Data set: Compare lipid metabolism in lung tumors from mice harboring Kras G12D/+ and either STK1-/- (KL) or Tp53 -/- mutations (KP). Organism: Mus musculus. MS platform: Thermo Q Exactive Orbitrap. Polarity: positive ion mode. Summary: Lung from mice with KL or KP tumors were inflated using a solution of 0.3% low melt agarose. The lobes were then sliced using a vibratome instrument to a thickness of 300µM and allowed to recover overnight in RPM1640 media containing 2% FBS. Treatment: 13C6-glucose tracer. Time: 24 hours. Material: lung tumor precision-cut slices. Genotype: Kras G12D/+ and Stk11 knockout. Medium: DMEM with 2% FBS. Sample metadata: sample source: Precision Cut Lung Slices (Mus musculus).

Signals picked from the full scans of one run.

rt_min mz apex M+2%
7.58 362.302 2.2e6 -
7.58 694.465 1.8e6 14
7.58 638.402 8.8e5 -
7.58 544.337 7.7e6 6
7.58 515.387 4.8e6 4
7.58 286.310 2.6e6 16
7.58 547.347 1.8e6 5
7.59 399.369 9.8e5 -
7.59 414.357 9.0e5 -
7.60 624.386 1.5e6 -
7.60 564.365 1.4e6 -
7.61 646.407 4.5e6 -
7.61 417.336 3.8e6 4
7.62 399.325 1.5e6 -
7.62 457.328 1.3e6 -
7.62 435.346 1.3e6 -
7.63 379.237 2.3e6 -
7.63 250.086 8.5e5 -
7.63 362.211 8.2e5 -
7.65 716.449 2.4e6 5
7.65 578.381 2.3e6 4
7.65 656.568 1.1e6 -
7.65 357.347 7.7e5 -
7.65 579.509 3.7e6 7
7.66 597.520 4.8e6 8
7.66 348.289 2.6e6 -
7.66 483.318 2.3e6 -
7.66 510.355 2.2e6 4
7.67 619.501 5.4e6 7
7.67 502.290 2.7e6 4
7.67 653.448 1.2e6 22
7.67 504.308 9.4e5 -
7.68 688.499 4.4e6 10
7.68 353.245 1.4e6 -
7.69 403.305 5.8e6 2
7.69 693.454 3.6e6 -
7.69 522.319 2.2e6 -
7.69 532.337 7.9e5 -
7.69 452.373 7.4e5 25
7.70 704.447 3.7e6 7
7.70 566.381 3.4e6 5
7.70 473.339 1.7e6 -
7.70 574.350 1.4e6 -
7.70 560.334 1.0e6 -
7.70 521.331 9.0e5 75
7.70 654.434 8.5e5 -
7.71 351.250 5.1e6 4
7.71 354.260 3.2e6 4
7.71 332.278 2.4e6 -
7.71 676.416 1.3e6 -
7.71 314.268 8.3e5 -
7.72 329.268 3.4e6 4
7.72 668.389 3.0e6 -
7.72 594.376 1.6e6 -
7.72 311.258 1.6e6 -
7.72 602.370 9.2e5 70
7.72 634.405 2.2e6 -
7.72 647.411 1.6e6 -
7.72 427.245 1.1e6 -
7.72 429.318 7.6e5 -
7.73 580.397 4.5e6 6
7.73 536.334 3.8e6 -
7.73 662.439 1.0e6 -
7.74 357.240 2.0e6 -
7.74 434.339 1.0e6 -
7.75 317.247 5.1e6 -
7.75 439.314 1.9e6 -
7.75 301.211 1.6e6 -
7.75 405.263 1.6e6 -
7.75 285.221 1.1e6 -
7.76 388.302 5.8e6 -
7.76 385.292 2.0e6 12
7.76 572.371 1.7e6 8
7.76 269.247 1.3e6 -
7.76 485.289 8.3e5 -
7.76 658.407 8.3e5 -
7.77 366.320 3.7e6 -
7.77 363.310 1.2e6 11
7.79 682.405 1.1e6 -
7.79 545.360 8.6e5 -
7.79 410.293 8.0e5 -
7.80 660.423 5.8e6 4
7.80 537.368 5.1e6 4
7.80 356.315 2.7e6 -
7.80 454.277 2.5e6 4
7.80 389.268 2.4e6 -
7.80 663.432 9.7e5 -
7.81 538.350 9.2e5 -
7.81 532.337 9.1e5 -
7.81 513.365 7.6e5 -
7.82 510.355 5.6e6 5
7.82 485.369 3.6e6 8
7.82 491.343 1.1e6 -
7.82 514.380 1.1e6 -
7.85 556.397 1.8e6 7
7.85 514.355 1.4e6 -
7.86 327.231 5.2e6 3
7.86 530.324 2.6e6 -
7.86 532.365 1.6e6 -
7.86 748.475 7.9e5 -
